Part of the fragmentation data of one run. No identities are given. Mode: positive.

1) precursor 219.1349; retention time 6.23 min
- MAIN PEAKS [20-100%]: 219.133	213.043	203.094	202.106	197.001	182.090	178.099	177.955	177.018	171.945	149.012	135.045	97.994	83.009

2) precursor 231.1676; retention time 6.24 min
- OTHER PEAKS [0-20%]: 208.960	112.047
- MAIN PEAKS [20-100%]: 229.169	212.197	211.084	191.174	190.959	189.115	172.104	171.101	149.026	147.063	129.053	111.043

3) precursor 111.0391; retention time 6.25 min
- MAIN PEAKS [20-100%]: 109.021	100.031	99.010	98.009	97.029	96.012	91.029	88.022	87.003	78.101	78.006	77.981

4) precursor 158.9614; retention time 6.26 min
- MAIN PEAKS [20-100%]: 117.930	113.964	97.966

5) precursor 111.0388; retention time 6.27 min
- OTHER PEAKS [0-20%]: 99.920
- MAIN PEAKS [20-100%]: 106.887	106.013	101.010	99.010	98.015	97.028	96.011	88.025	88.009	87.003	79.015	77.995

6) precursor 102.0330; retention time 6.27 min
- MAIN PEAKS [20-100%]: 97.029	91.118	88.021	79.017

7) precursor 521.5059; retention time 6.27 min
- MAIN PEAKS [20-100%]: 505.496	498.507	484.103	389.064	384.876	366.889	351.902	334.087	325.893	292.062	270.315	268.302	229.925	212.142

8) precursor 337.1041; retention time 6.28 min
- OTHER PEAKS [0-20%]: 307.060	219.172
- MAIN PEAKS [20-100%]: 337.100	335.255	316.152	313.197	281.035	274.867	272.995	269.009	258.859	208.860	125.029	80.948

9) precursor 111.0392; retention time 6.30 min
- OTHER PEAKS [0-20%]: 109.019	106.013	100.027	97.028
- MAIN PEAKS [20-100%]: 99.012	96.008	87.003	79.017

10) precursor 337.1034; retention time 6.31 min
- MAIN PEAKS [20-100%]: 337.104	331.216	313.126	304.942	295.234	295.203	294.940	279.112	278.893	277.153	208.908	208.090	192.937	105.057

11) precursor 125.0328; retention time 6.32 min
- MAIN PEAKS [20-100%]: 89.936

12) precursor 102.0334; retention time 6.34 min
- OTHER PEAKS [0-20%]: 99.852	98.059	88.061
- MAIN PEAKS [20-100%]: 97.029	91.024	88.022	79.017

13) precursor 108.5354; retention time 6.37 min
- OTHER PEAKS [0-20%]: 101.660	98.761
- MAIN PEAKS [20-100%]: 98.512	98.011	97.518	89.506	87.003

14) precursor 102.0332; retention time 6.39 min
- OTHER PEAKS [0-20%]: 88.001
- MAIN PEAKS [20-100%]: 100.029	99.002	97.027	95.882	88.023	84.960	79.017

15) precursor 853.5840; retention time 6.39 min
- OTHER PEAKS [0-20%]: 849.630	790.497	673.990	571.864	547.308	522.173	505.187	492.193	445.285	373.145	339.835	299.922	297.939
- MAIN PEAKS [20-100%]: 853.581

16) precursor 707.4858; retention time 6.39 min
- OTHER PEAKS [0-20%]: 704.409	541.880	500.689	494.162	481.260	403.085	370.156	316.863	312.367	251.141	199.104
- MAIN PEAKS [20-100%]: 707.495	351.164	298.179

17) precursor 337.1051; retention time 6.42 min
- OTHER PEAKS [0-20%]: 316.979	294.176	236.947	226.026	223.172	223.136	214.002
- MAIN PEAKS [20-100%]: 337.104	320.226	297.911	190.951	167.110

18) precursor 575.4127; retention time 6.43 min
- OTHER PEAKS [0-20%]: 554.527	553.549	540.585	481.216	422.348	399.779	387.861	376.964	330.825	329.156	285.139	190.844	90.976
- MAIN PEAKS [20-100%]: 575.415

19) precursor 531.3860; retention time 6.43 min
- OTHER PEAKS [0-20%]: 499.004	472.814	454.867	451.368	442.860	427.935	401.896	326.845	292.185	289.178	274.907	221.142	169.990
- MAIN PEAKS [20-100%]: 531.385

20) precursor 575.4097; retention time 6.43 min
- OTHER PEAKS [0-20%]: 567.016	553.549	532.174	474.835	447.154	415.326	382.862	359.257	317.851	303.091
- MAIN PEAKS [20-100%]: 575.406	451.169	321.932	89.998

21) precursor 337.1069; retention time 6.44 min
- MAIN PEAKS [20-100%]: 337.105	335.265	331.215	282.189	278.936	276.827	271.997	242.039	218.918	203.110	190.852	176.971	166.052	159.007

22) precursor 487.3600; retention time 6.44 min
- OTHER PEAKS [0-20%]: 475.056	442.199	425.455	423.886	415.042	394.214	373.188	372.784	305.199	208.016	188.107	133.086	129.053
- MAIN PEAKS [20-100%]: 487.362

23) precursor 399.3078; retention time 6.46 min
- OTHER PEAKS [0-20%]: 377.219	340.916	330.836	329.936	280.735	264.926	253.144	181.977	177.100	177.042	176.960
- MAIN PEAKS [20-100%]: 399.308

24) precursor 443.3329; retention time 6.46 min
- OTHER PEAKS [0-20%]: 416.007	409.392	384.911	368.017	341.012	331.172	315.830	299.123	285.972	236.938	205.101	171.140	83.888
- MAIN PEAKS [20-100%]: 443.332

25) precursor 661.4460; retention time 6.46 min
- OTHER PEAKS [0-20%]: 658.413	657.932	619.396	548.518	493.168	357.232	355.273	267.183	261.951	252.160	216.923	175.055	133.087
- MAIN PEAKS [20-100%]: 661.450

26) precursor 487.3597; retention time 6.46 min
- MAIN PEAKS [20-100%]: 487.359	469.841	467.362	466.219	445.214	442.851	425.471	408.178	405.215	400.113	389.911	265.982	254.930	177.118

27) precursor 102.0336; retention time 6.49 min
- OTHER PEAKS [0-20%]: 88.943	84.958
- MAIN PEAKS [20-100%]: 100.031	97.030	88.022	79.017

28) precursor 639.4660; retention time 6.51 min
- OTHER PEAKS [0-20%]: 331.249	311.251	233.177	175.130	159.136	158.122	101.093
- MAIN PEAKS [20-100%]: 639.467	309.230	215.164	157.122	117.090	115.076	99.079

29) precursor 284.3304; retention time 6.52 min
- OTHER PEAKS [0-20%]: 269.217	257.070	251.923	248.251	243.170	229.798	225.261	170.021	159.137	157.028	155.187	142.945	109.104
- MAIN PEAKS [20-100%]: 284.330

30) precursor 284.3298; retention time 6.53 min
- OTHER PEAKS [0-20%]: 268.269	259.044	246.922	244.084	243.169	220.085	200.929	192.912	177.158	135.042	111.081
- MAIN PEAKS [20-100%]: 284.330

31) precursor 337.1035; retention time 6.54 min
- MAIN PEAKS [20-100%]: 337.107	307.987	303.156	285.035	279.055	279.029	272.998	263.123	219.033	214.025	189.005	177.020	174.089	80.944

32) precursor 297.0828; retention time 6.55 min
- MAIN PEAKS [20-100%]: 285.018	284.028	283.033	282.047	281.052	265.020	249.996	248.990	225.044	216.967	209.020	208.039	207.030	95.083

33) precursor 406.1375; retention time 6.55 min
- OTHER PEAKS [0-20%]: 371.096	300.064	298.084	282.053	281.052	226.042	224.065	149.046
- MAIN PEAKS [20-100%]: 299.061	297.082	225.043	223.063	207.033	167.055

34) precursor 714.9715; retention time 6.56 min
- OTHER PEAKS [0-20%]: 499.342	494.401	437.238	393.222	251.119	120.981
- MAIN PEAKS [20-100%]: 714.981	712.984	706.468	482.263	177.115	137.062	131.080	89.069

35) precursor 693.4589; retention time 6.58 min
- MAIN PEAKS [20-100%]: 693.457	690.966	690.747	684.476	630.110	571.337	543.867	439.259	438.278	358.966	312.746	280.126	178.930	133.095

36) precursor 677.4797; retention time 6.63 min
- OTHER PEAKS [0-20%]: 675.348	658.795	657.311	638.482	617.060	607.438	607.383	495.476	484.703	292.844	250.943	133.088	102.065
- MAIN PEAKS [20-100%]: 677.482

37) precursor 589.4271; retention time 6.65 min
- OTHER PEAKS [0-20%]: 586.865	586.377	585.889	581.901	424.979	419.762	396.808	384.135	293.151	290.997	249.045	225.166	222.833
- MAIN PEAKS [20-100%]: 589.427

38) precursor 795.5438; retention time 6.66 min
- OTHER PEAKS [0-20%]: 784.261	751.665	734.180	707.669	520.331	496.153	483.863	480.941	480.832	415.006	372.224	316.159	197.923
- MAIN PEAKS [20-100%]: 795.540

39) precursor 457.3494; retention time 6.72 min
- OTHER PEAKS [0-20%]: 455.280	454.792	442.321	428.150	420.203	417.274	379.165	355.016	337.110	309.199	244.169	207.017	103.068
- MAIN PEAKS [20-100%]: 457.350

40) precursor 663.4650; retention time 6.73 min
- OTHER PEAKS [0-20%]: 643.491	579.267	455.275	430.386	411.761	391.126	373.238	367.195	362.229	351.153	307.192	282.918	116.000
- MAIN PEAKS [20-100%]: 663.468

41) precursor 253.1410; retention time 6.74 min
- OTHER PEAKS [0-20%]: 235.206	211.248	211.029	210.882	201.880	155.029	140.001
- MAIN PEAKS [20-100%]: 253.141

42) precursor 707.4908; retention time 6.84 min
- OTHER PEAKS [0-20%]: 684.725	652.472	522.023	480.937	458.116	370.875	366.219	338.930	251.819	173.070	133.086	126.031	89.060
- MAIN PEAKS [20-100%]: 707.493

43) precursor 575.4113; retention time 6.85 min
- OTHER PEAKS [0-20%]: 573.377	571.864	555.440	553.025	542.459	529.370	528.991	513.113	505.174	424.909	371.220	329.214	221.133
- MAIN PEAKS [20-100%]: 575.413

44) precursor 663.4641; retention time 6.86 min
- OTHER PEAKS [0-20%]: 661.573	660.913	659.912	643.472	639.049	590.864	572.753	366.832	353.750	342.180	238.906	194.936	183.011
- MAIN PEAKS [20-100%]: 663.462

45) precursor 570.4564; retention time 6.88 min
- MAIN PEAKS [20-100%]: 570.460	554.444	553.435	536.429	531.505	528.105	313.279	274.176	232.849	223.145	210.117	178.109	133.088	131.073

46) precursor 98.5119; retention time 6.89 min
- MAIN PEAKS [20-100%]: 98.909	98.516

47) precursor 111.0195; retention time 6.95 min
- MAIN PEAKS [20-100%]: 104.116	99.018	97.024	87.006

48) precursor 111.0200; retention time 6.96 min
- OTHER PEAKS [0-20%]: 109.037
- MAIN PEAKS [20-100%]: 100.011	99.012	98.005	97.026	97.012	88.024	87.003	79.021

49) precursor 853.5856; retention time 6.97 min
- OTHER PEAKS [0-20%]: 807.988	794.539	747.931	741.107	687.783	559.242	551.624	516.867	500.182	309.325	220.962
- MAIN PEAKS [20-100%]: 853.586	628.560	619.630

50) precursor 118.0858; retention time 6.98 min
- OTHER PEAKS [0-20%]: 107.513
- MAIN PEAKS [20-100%]: 118.085

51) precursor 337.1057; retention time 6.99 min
- OTHER PEAKS [0-20%]: 319.284	128.124	125.096	100.896
- MAIN PEAKS [20-100%]: 337.107	314.017	279.155	261.131	233.074	226.840	201.866	192.948	125.038	85.105

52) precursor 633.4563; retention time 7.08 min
- OTHER PEAKS [0-20%]: 574.468	555.801	449.014	393.212	373.246	368.819	368.697	351.112	310.298	287.147	221.136	117.092	89.064
- MAIN PEAKS [20-100%]: 633.455

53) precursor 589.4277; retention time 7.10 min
- OTHER PEAKS [0-20%]: 495.193	459.275	409.167	339.190	235.789	232.131	210.111	166.088	144.081	134.088	133.081	131.062	111.077
- MAIN PEAKS [20-100%]: 589.427

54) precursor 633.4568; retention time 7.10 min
- OTHER PEAKS [0-20%]: 599.886	549.077	464.042	432.041	322.822	243.107	237.802	189.044	158.965	146.090	124.079	90.063	89.058
- MAIN PEAKS [20-100%]: 633.456

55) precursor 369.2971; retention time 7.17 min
- OTHER PEAKS [0-20%]: 344.107	336.286	328.083	268.976	259.845	241.171	216.952	195.129	187.076	144.176	142.942	136.071	97.995
- MAIN PEAKS [20-100%]: 369.297

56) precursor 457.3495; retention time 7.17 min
- OTHER PEAKS [0-20%]: 453.842	453.143	451.292	417.878	416.100	398.981	388.253	371.216	371.178	330.821	281.135	266.803	168.044
- MAIN PEAKS [20-100%]: 457.349

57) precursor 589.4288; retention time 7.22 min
- OTHER PEAKS [0-20%]: 587.487	587.424	578.085	569.328	531.683	371.228	332.168	280.106	239.922	165.086	146.095	135.100	133.089
- MAIN PEAKS [20-100%]: 589.428

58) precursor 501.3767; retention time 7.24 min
- OTHER PEAKS [0-20%]: 437.234	425.311	415.164	385.707	318.039	310.882	309.185	283.155	258.248	242.156	195.127	173.114	158.965
- MAIN PEAKS [20-100%]: 501.377

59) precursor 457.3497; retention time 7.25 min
- OTHER PEAKS [0-20%]: 394.218	393.211	370.703	360.781	348.175	263.075	202.154	191.961	183.940	177.114	171.062	117.090	111.117
- MAIN PEAKS [20-100%]: 457.349

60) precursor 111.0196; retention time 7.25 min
- OTHER PEAKS [0-20%]: 102.471	100.706	98.830	90.643
- MAIN PEAKS [20-100%]: 109.513	108.519	107.012	100.011	99.512	98.511	91.504	89.507

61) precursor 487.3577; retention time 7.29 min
- OTHER PEAKS [0-20%]: 485.369	485.112	471.307	459.236	387.877	342.784	256.997	253.139	177.118	175.911	167.174	111.116	85.097
- MAIN PEAKS [20-100%]: 487.359

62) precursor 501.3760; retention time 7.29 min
- OTHER PEAKS [0-20%]: 467.817	420.018	344.726	339.944	250.172	133.086
- MAIN PEAKS [20-100%]: 501.372	382.263	298.869	210.109	189.049	166.096	145.015	89.058

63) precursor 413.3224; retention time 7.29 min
- OTHER PEAKS [0-20%]: 394.206	362.807	352.409	350.188	349.177	328.781	323.336	318.251	267.170	261.135	217.101
- MAIN PEAKS [20-100%]: 413.322	278.070	271.136

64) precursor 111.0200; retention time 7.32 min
- MAIN PEAKS [20-100%]: 111.018	101.010	99.014	98.938	96.008	90.951	88.022

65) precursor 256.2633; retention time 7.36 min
- OTHER PEAKS [0-20%]: 124.033
- MAIN PEAKS [20-100%]: 256.266	252.258	249.905	238.928	224.156	221.012	219.010	215.150	206.942	195.180	149.131	109.102	88.074

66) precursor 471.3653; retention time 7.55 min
- OTHER PEAKS [0-20%]: 415.257	397.227	280.182	210.120	199.130	194.947	188.110	185.794	166.088	133.084	124.078	102.067
- MAIN PEAKS [20-100%]: 471.363	89.057

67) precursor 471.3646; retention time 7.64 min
- OTHER PEAKS [0-20%]: 406.280	243.144	212.130	207.783	199.124	190.128	177.114	166.086	151.099	146.095	133.086	124.079	89.062
- MAIN PEAKS [20-100%]: 471.364

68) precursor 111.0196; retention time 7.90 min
- MAIN PEAKS [20-100%]: 99.878	98.135	88.003

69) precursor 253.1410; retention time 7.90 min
- OTHER PEAKS [0-20%]: 248.925	243.079	168.034	139.987
- MAIN PEAKS [20-100%]: 253.138	217.201	171.034	167.063	153.092

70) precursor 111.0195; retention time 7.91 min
- MAIN PEAKS [20-100%]: 101.012	97.010	87.001

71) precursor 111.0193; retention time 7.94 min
- MAIN PEAKS [20-100%]: 108.031	101.893	100.015	98.956	97.006	88.001	87.003

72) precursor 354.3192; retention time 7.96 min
- MAIN PEAKS [20-100%]: 332.302	332.114	331.308	329.900	313.288	309.892	308.902	299.196	284.831	213.145	131.103	113.076	109.027	97.104

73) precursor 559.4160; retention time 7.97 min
- OTHER PEAKS [0-20%]: 557.809	552.886	551.900	548.886	439.774	439.253	438.046	367.263	344.258	300.215	196.126	133.086	89.057
- MAIN PEAKS [20-100%]: 559.417

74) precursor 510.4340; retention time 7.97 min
- MAIN PEAKS [20-100%]: 510.436	494.400	493.408	343.318	309.304	283.174	265.150	248.126	222.140	204.994	177.113	157.113	155.098	133.084

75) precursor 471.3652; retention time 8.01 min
- OTHER PEAKS [0-20%]: 469.342	464.107	435.706	431.802	342.770	332.788	329.684	299.193	285.822	253.134	236.975	183.009	111.077
- MAIN PEAKS [20-100%]: 471.370

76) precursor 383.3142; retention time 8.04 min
- OTHER PEAKS [0-20%]: 368.212	311.844	241.900	97.992
- MAIN PEAKS [20-100%]: 383.315	381.436	323.240	313.852	255.791	212.093	169.125	166.091	114.093	100.075

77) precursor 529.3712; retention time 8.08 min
- OTHER PEAKS [0-20%]: 429.759	419.221	385.696	360.781	359.785	350.944	346.786	331.165	324.918	210.143	158.967
- MAIN PEAKS [20-100%]: 529.374	447.226	89.061

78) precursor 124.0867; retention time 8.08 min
- OTHER PEAKS [0-20%]: 123.089
- MAIN PEAKS [20-100%]: 124.086

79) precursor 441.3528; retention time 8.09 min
- OTHER PEAKS [0-20%]: 242.853	241.977
- MAIN PEAKS [20-100%]: 441.351	387.130	368.758	329.200	321.174	318.195	276.158	231.030	229.937	192.821	164.943

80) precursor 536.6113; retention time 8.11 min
- OTHER PEAKS [0-20%]: 469.320	344.778	343.138	296.328	265.172	223.065	182.893	178.115	166.091	124.081	111.083
- MAIN PEAKS [20-100%]: 536.613	424.763	190.114

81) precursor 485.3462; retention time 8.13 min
- OTHER PEAKS [0-20%]: 448.147	447.828	433.303	285.815	225.961	189.055	184.891	175.993	162.096	158.970	123.047	107.087
- MAIN PEAKS [20-100%]: 485.344	219.190

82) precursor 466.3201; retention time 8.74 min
- OTHER PEAKS [0-20%]: 463.824	455.831	455.328	455.224	329.686	329.194	276.168	272.838	242.284	188.108	177.112	166.088	83.085
- MAIN PEAKS [20-100%]: 466.322

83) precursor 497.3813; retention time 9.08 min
- MAIN PEAKS [20-100%]: 497.383	495.401	494.566	476.401	449.744	434.765	407.747	380.811	284.814	190.899	162.915	158.965	155.017	107.965

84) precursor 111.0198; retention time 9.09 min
- MAIN PEAKS [20-100%]: 106.015	101.010	98.009	97.952

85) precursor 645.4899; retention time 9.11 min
- OTHER PEAKS [0-20%]: 643.525	643.248	625.531	603.174	579.721	391.318	381.335	226.954	183.208	175.129	133.111	121.018	89.060
- MAIN PEAKS [20-100%]: 645.490

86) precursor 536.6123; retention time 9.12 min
- OTHER PEAKS [0-20%]: 532.784	518.401	492.450	491.418	397.220	302.894	284.807	284.328	256.816	213.119	203.102	176.923	168.041
- MAIN PEAKS [20-100%]: 536.612

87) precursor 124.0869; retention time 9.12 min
- OTHER PEAKS [0-20%]: 101.708
- MAIN PEAKS [20-100%]: 124.087

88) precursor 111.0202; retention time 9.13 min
- OTHER PEAKS [0-20%]: 93.040
- MAIN PEAKS [20-100%]: 109.023	100.011	97.008	88.007

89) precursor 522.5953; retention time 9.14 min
- OTHER PEAKS [0-20%]: 520.476	505.444	381.335	356.110	298.349	296.330	271.316	270.317	244.172	239.148	205.013	184.897	80.950
- MAIN PEAKS [20-100%]: 522.597

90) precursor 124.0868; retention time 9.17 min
- OTHER PEAKS [0-20%]: 90.100
- MAIN PEAKS [20-100%]: 124.087

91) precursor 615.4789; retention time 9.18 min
- OTHER PEAKS [0-20%]: 612.925	612.428	609.429	545.752	450.502	389.198	366.840	276.878	262.843	233.223	178.064	158.965	133.088
- MAIN PEAKS [20-100%]: 615.481

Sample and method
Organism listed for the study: Homo sapiens
MS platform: maXis
Run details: method: UPLC-Q-TOF maXis positive mode; material: personal beauty product
Title: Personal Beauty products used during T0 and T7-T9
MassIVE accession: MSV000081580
